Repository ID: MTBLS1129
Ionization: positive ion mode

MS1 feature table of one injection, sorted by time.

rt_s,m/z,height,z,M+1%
238,616.893,2.1e4,2,90
238,618.131,1.8e4,2,88
238,760.582,9.3e3,-,-
238,618.885,8.3e3,-,-
238,816.505,8.3e3,3,139
238,818.493,8.0e3,3,77
238,619.876,7.7e3,-,-
238,498.309,6.5e3,-,-
238,498.109,5.5e3,-,-
238,628.650,9.3e3,-,-
238,831.848,8.3e3,-,-
238,623.890,8.0e3,-,-
238,612.883,6.3e3,-,-
238,784.581,6.0e3,-,-
239,628.146,3.2e4,-,-
239,629.386,2.9e4,-,-
239,627.899,2.5e4,2,94
239,629.140,2.2e4,2,89
239,507.117,9.4e3,-,-
239,506.915,8.0e3,-,-
239,629.890,8.0e3,-,-
239,507.320,6.0e3,-,-
239,506.130,5.9e3,-,-
239,625.130,5.8e3,-,-
239,832.838,5.6e3,3,169
239,640.141,2.6e4,2,84
239,639.658,1.1e4,-,-
239,630.382,1.1e4,-,-
239,516.123,9.8e3,-,-
239,508.106,6.5e3,-,-
239,512.312,6.5e3,-,-
239,623.638,5.6e3,-,-
239,635.148,5.3e3,-,-
239,639.156,3.8e4,-,-
239,640.395,3.0e4,-,-
239,638.907,2.6e4,2,101
239,515.920,1.5e4,-,-
239,515.721,1.4e4,-,-
239,845.860,1.3e4,3,112
239,641.386,1.1e4,-,-
239,634.896,1.0e4,-,-
239,514.933,1.0e4,-,-
239,640.896,9.9e3,-,-
239,847.520,8.2e3,-,-
239,517.118,7.0e3,-,-
239,514.731,6.9e3,-,-
239,848.181,6.7e3,-,-
239,515.134,5.8e3,-,-
239,511.527,5.8e3,-,-
239,517.902,5.7e3,-,-
239,810.596,5.2e3,-,-
240,650.161,3.9e4,-,-
240,651.401,3.6e4,-,-
240,651.148,2.9e4,2,84
240,649.910,2.9e4,2,100
240,524.729,2.4e4,-,-
240,523.735,1.7e4,-,-
240,525.721,1.5e4,-,-
240,860.531,1.5e4,3,101
240,525.518,1.4e4,-,-
240,652.391,1.4e4,2,80
240,862.522,1.3e4,-,-
240,651.902,1.3e4,-,-
240,520.333,1.0e4,-,-
240,645.652,7.2e3,-,-
240,521.119,6.5e3,-,-
240,662.411,4.1e4,-,-
240,524.529,1.9e4,-,-
240,652.642,1.8e4,-,-
240,532.746,1.5e4,-,-
240,650.662,1.5e4,-,-
240,662.907,1.4e4,-,-
240,656.907,1.3e4,-,-
240,523.538,1.2e4,-,-
240,521.323,1.2e4,-,-
240,533.934,1.2e4,-,-
240,523.941,1.1e4,-,-
240,862.198,9.2e3,-,-
240,862.858,8.7e3,-,-
240,526.708,8.6e3,-,-
240,525.132,7.1e3,-,-
240,520.132,6.5e3,-,-
240,526.503,6.1e3,-,-
240,653.880,5.4e3,-,-
240,661.169,5.6e4,-,-
240,660.918,3.6e4,2,110
240,533.332,2.9e4,-,-
240,534.524,2.4e4,-,-
240,534.324,2.2e4,-,-
240,534.730,1.8e4,-,-
240,875.880,1.8e4,-,-
240,875.212,1.7e4,1,55
240,532.340,1.7e4,-,-
240,663.399,1.7e4,2,98
240,530.123,1.5e4,-,-
240,724.423,1.2e4,1,60
240,876.858,1.1e4,3,140
240,532.944,7.2e3,-,-
240,782.571,6.7e3,-,-
240,878.851,6.0e3,-,-
240,648.394,5.4e3,-,-
241,672.178,6.1e4,-,-
241,542.338,4.9e4,-,-
241,671.925,4.5e4,2,98
241,542.137,4.4e4,-,-
241,541.348,4.3e4,-,-
241,673.167,4.1e4,2,86
241,542.538,3.2e4,-,-
241,662.153,3.0e4,2,103
241,541.548,2.7e4,-,-
241,543.130,2.5e4,-,-
241,532.540,2.4e4,-,-
241,674.655,2.2e4,-,-
241,672.678,2.0e4,-,-
241,889.887,1.9e4,3,137
241,674.408,1.9e4,-,-
241,533.732,1.9e4,-,-
241,538.932,1.8e4,-,-
241,890.891,1.6e4,-,-
241,537.945,1.5e4,-,-
241,542.739,1.4e4,-,-
241,544.112,1.1e4,-,-
241,538.144,1.0e4,-,-
241,543.732,8.7e3,-,-
241,544.513,8.3e3,-,-
241,667.661,7.9e3,-,-
241,543.916,5.8e3,-,-
241,279.093,5.7e4,-,-
241,198.939,1.8e4,-,-
241,231.907,1.0e4,-,-
241,101.949,9.2e3,-,-
241,682.928,5.0e4,2,115
241,551.344,4.6e4,-,-
241,550.354,4.0e4,-,-
241,673.413,4.0e4,2,45
241,551.938,3.8e4,-,-
241,541.147,2.3e4,-,-
241,678.922,1.9e4,-,-
241,551.545,1.8e4,-,-
241,547.536,1.7e4,-,-
241,550.555,1.5e4,-,-
241,891.539,1.4e4,3,130
241,541.934,8.9e3,-,-
241,547.316,7.0e3,-,-
241,677.400,6.2e3,-,-
242,560.944,5.8e4,-,-
242,550.153,5.8e4,-,-
242,550.940,5.7e4,-,-
242,684.169,4.7e4,2,104
242,558.757,4.4e4,-,-
242,549.951,3.4e4,-,-
242,685.666,3.1e4,-,-
242,556.544,2.7e4,-,-
242,904.561,2.6e4,3,156
242,552.336,2.4e4,-,-
242,559.360,2.4e4,-,-
242,556.341,2.2e4,-,-
242,547.736,2.1e4,-,-
242,685.916,2.1e4,-,-
242,684.923,2.1e4,-,-
242,906.209,2.0e4,3,129
242,553.131,1.8e4,-,-
242,561.345,1.7e4,-,-
242,552.921,1.7e4,-,-
242,694.936,1.4e4,-,-
242,548.733,1.3e4,-,-
242,557.322,1.3e4,-,-
242,553.320,1.2e4,-,-
242,551.718,1.1e4,-,-
242,688.403,1.0e4,-,-
242,686.900,9.1e3,-,-
242,563.325,7.4e3,-,-
242,552.718,7.4e3,-,-
242,556.120,6.7e3,-,-
242,553.517,5.8e3,-,-
242,695.173,5.3e4,2,104
242,559.157,5.1e4,-,-
242,560.743,4.5e4,-,-
242,696.420,3.1e4,2,83
242,919.235,3.1e4,3,145
242,555.551,2.5e4,-,-
242,920.888,2.5e4,3,132
242,695.930,2.5e4,-,-
242,561.927,2.3e4,-,-
242,564.153,2.2e4,-,-
242,562.126,1.7e4,-,-
242,922.539,1.2e4,-,-
242,564.928,1.0e4,-,-
242,698.153,8.6e3,-,-
242,562.323,7.8e3,-,-
242,688.151,6.9e3,2,124
242,782.564,6.6e3,-,-
242,697.409,6.2e3,-,-
242,704.943,6.1e4,2,129
242,934.244,5.8e4,-,-
242,706.181,5.6e4,2,115
242,934.579,4.6e4,-,-
242,569.155,4.4e4,-,-
242,707.678,3.9e4,-,-
242,948.591,3.4e4,3,197
242,564.356,3.2e4,-,-
242,706.935,3.2e4,-,-
242,707.426,3.0e4,2,102
242,935.566,3.0e4,3,141
242,568.165,2.9e4,-,-
242,570.734,2.8e4,-,-
242,934.915,2.6e4,-,-
242,565.143,2.4e4,-,-
242,565.547,2.3e4,1,55
242,564.557,2.3e4,-,-
242,570.148,2.3e4,-,-
242,570.932,2.2e4,-,-
242,700.936,2.1e4,-,-
242,568.360,1.7e4,-,-
242,569.327,1.5e4,-,-
242,573.731,1.4e4,-,-
242,571.130,1.4e4,-,-
242,700.682,1.3e4,-,-
242,559.549,1.2e4,-,-
242,566.124,1.1e4,-,-
242,702.162,1.1e4,-,-
242,937.882,1.0e4,-,-
242,572.732,1.0e4,-,-
242,699.410,8.8e3,-,-
242,562.725,8.1e3,-,-
242,701.433,8.0e3,-,-
242,710.664,7.7e3,-,-
242,565.924,7.5e3,-,-
242,699.156,6.5e3,-,-
243,577.963,5.6e4,-,-
243,576.969,4.1e4,-,-
243,717.940,3.4e4,-,-
243,578.953,2.9e4,-,-
243,573.360,2.8e4,-,-
243,570.531,2.6e4,-,-
243,579.735,2.5e4,-,-
243,578.159,2.3e4,-,-
243,711.941,2.3e4,-,-
243,574.934,1.6e4,-,-
243,582.537,1.5e4,-,-
243,937.546,1.5e4,-,-
243,581.141,1.4e4,-,-
243,708.911,1.4e4,-,-
243,711.688,1.4e4,2,118
243,708.661,1.3e4,2,67
243,570.329,1.3e4,-,-
243,712.918,1.0e4,-,-
243,571.527,9.4e3,-,-
243,567.328,8.2e3,-,-
243,575.732,6.9e3,-,-
243,692.155,6.5e3,-,-
243,574.152,4.4e4,1,48
243,573.162,4.3e4,-,-
243,716.706,4.1e4,-,-
243,950.236,3.6e4,3,136
243,718.430,3.2e4,2,108
243,579.335,3.1e4,-,-
243,721.427,1.7e4,-,-
243,579.135,1.6e4,-,-
243,951.891,1.5e4,3,123
243,719.917,1.5e4,-,-
243,953.873,1.4e4,-,-
243,719.668,1.3e4,2,78
243,579.932,1.3e4,-,-
243,584.338,1.1e4,-,-
243,721.673,1.1e4,-,-
243,713.173,1.0e4,-,-
243,578.356,6.1e4,-,-
243,729.690,5.9e4,-,-
243,585.771,5.9e4,-,-
243,963.259,5.2e4,3,149
243,727.711,5.1e4,-,-
243,728.945,4.4e4,-,-
243,582.755,3.8e4,-,-
243,964.914,3.7e4,3,154
243,579.538,3.5e4,-,-
243,583.159,3.2e4,-,-
243,722.947,2.7e4,2,83
243,586.960,2.5e4,-,-
243,587.942,2.2e4,-,-
243,730.181,2.1e4,2,80
243,577.165,2.1e4,-,-
243,591.341,2.1e4,-,-
243,589.745,2.0e4,-,-
243,966.567,1.9e4,3,115
243,730.923,1.8e4,-,-
243,583.736,1.8e4,-,-
243,571.750,1.6e4,-,-
243,722.692,1.5e4,2,110
243,590.343,1.5e4,-,-
243,576.132,8.8e3,-,-
243,738.718,5.4e4,-,-
243,590.774,5.3e4,-,-
243,980.254,5.1e4,-,-
243,581.964,5.1e4,-,-
243,979.591,4.7e4,1,56
243,588.339,4.2e4,-,-
243,588.141,4.1e4,1,42
243,729.429,3.6e4,2,119
243,588.542,3.3e4,-,-
243,599.149,2.8e4,-,-
243,600.145,2.3e4,1,57
243,981.575,2.2e4,-,-
243,597.547,2.1e4,-,-
243,588.741,1.9e4,-,-
243,732.430,1.9e4,-,-
243,732.175,1.8e4,2,81
243,968.217,1.5e4,3,126
243,592.338,1.4e4,-,-
243,714.432,1.4e4,-,-
243,734.932,1.2e4,-,-
243,725.428,1.2e4,-,-
243,496.139,1.2e4,-,-
243,584.939,1.2e4,-,-
243,967.564,1.0e4,-,-
243,731.916,9.5e3,-,-
244,749.720,5.6e4,-,-
244,600.566,5.6e4,-,-
244,597.147,5.3e4,-,-
244,597.347,4.8e4,-,-
244,596.947,4.5e4,1,47
244,978.943,4.5e4,-,-
244,591.560,4.3e4,-,-
244,739.954,4.3e4,-,-
244,740.445,4.3e4,-,-
244,740.937,3.8e4,-,-
244,733.955,3.3e4,-,-
244,592.546,3.2e4,-,-
244,608.753,2.6e4,-,-
244,607.952,2.5e4,-,-
244,596.747,2.2e4,-,-
244,743.432,2.1e4,-,-
244,598.550,2.0e4,-,-
244,743.686,2.0e4,-,-
244,741.931,2.0e4,-,-
244,982.889,1.7e4,3,138
244,507.803,1.6e4,-,-
244,500.632,1.6e4,-,-
244,600.947,1.5e4,-,-
244,593.747,1.3e4,-,-
244,593.343,1.1e4,-,-
244,495.966,1.0e4,-,-
244,751.700,5.7e4,-,-
244,605.366,5.0e4,-,-
244,994.266,4.7e4,3,145
244,600.772,4.5e4,-,-
244,751.453,4.3e4,2,115
244,600.363,3.9e4,-,-
244,605.748,3.8e4,1,47
244,601.348,3.1e4,1,53
244,744.962,3.0e4,-,-
244,996.248,2.6e4,-,-
244,997.894,2.6e4,-,-
244,506.315,2.5e4,-,-
244,606.352,2.5e4,-,-
244,507.313,2.4e4,-,-
244,754.443,2.4e4,-,-
244,754.183,2.4e4,-,-
244,745.214,2.1e4,-,-
244,741.682,2.0e4,2,78
244,752.688,2.0e4,2,93
244,757.211,1.9e4,-,-
244,503.475,1.8e4,-,-
244,736.430,1.4e4,-,-
244,746.438,1.3e4,-,-
244,761.968,5.7e4,2,88
244,614.760,5.6e4,-,-
244,614.175,5.2e4,-,-
244,514.480,4.5e4,-,-
244,609.574,4.3e4,-,-
244,608.180,4.1e4,-,-
244,606.151,4.1e4,-,-
244,514.314,3.9e4,-,-
244,513.656,3.9e4,-,-
244,614.956,3.6e4,-,-
244,616.978,3.5e4,-,-
244,594.770,3.2e4,-,-
244,765.190,3.1e4,2,70
244,755.967,2.8e4,-,-
244,617.758,2.7e4,1,54
244,610.152,2.5e4,-,-
244,605.552,2.4e4,-,-
244,625.365,2.2e4,-,-
244,752.939,2.0e4,-,-
244,507.973,2.0e4,-,-
244,609.751,1.9e4,-,-
244,602.549,1.8e4,-,-
244,610.753,1.6e4,-,-
244,609.949,1.4e4,-,-
245,618.178,6.0e4,-,-
245,773.712,5.9e4,-,-
245,617.388,5.6e4,-,-
245,772.972,5.3e4,-,-
245,614.554,4.1e4,1,51
245,603.573,3.5e4,-,-
245,612.383,3.2e4,-,-
245,513.488,3.1e4,3,94
245,616.756,2.9e4,-,-
245,515.140,2.9e4,-,-
245,614.355,2.9e4,1,58
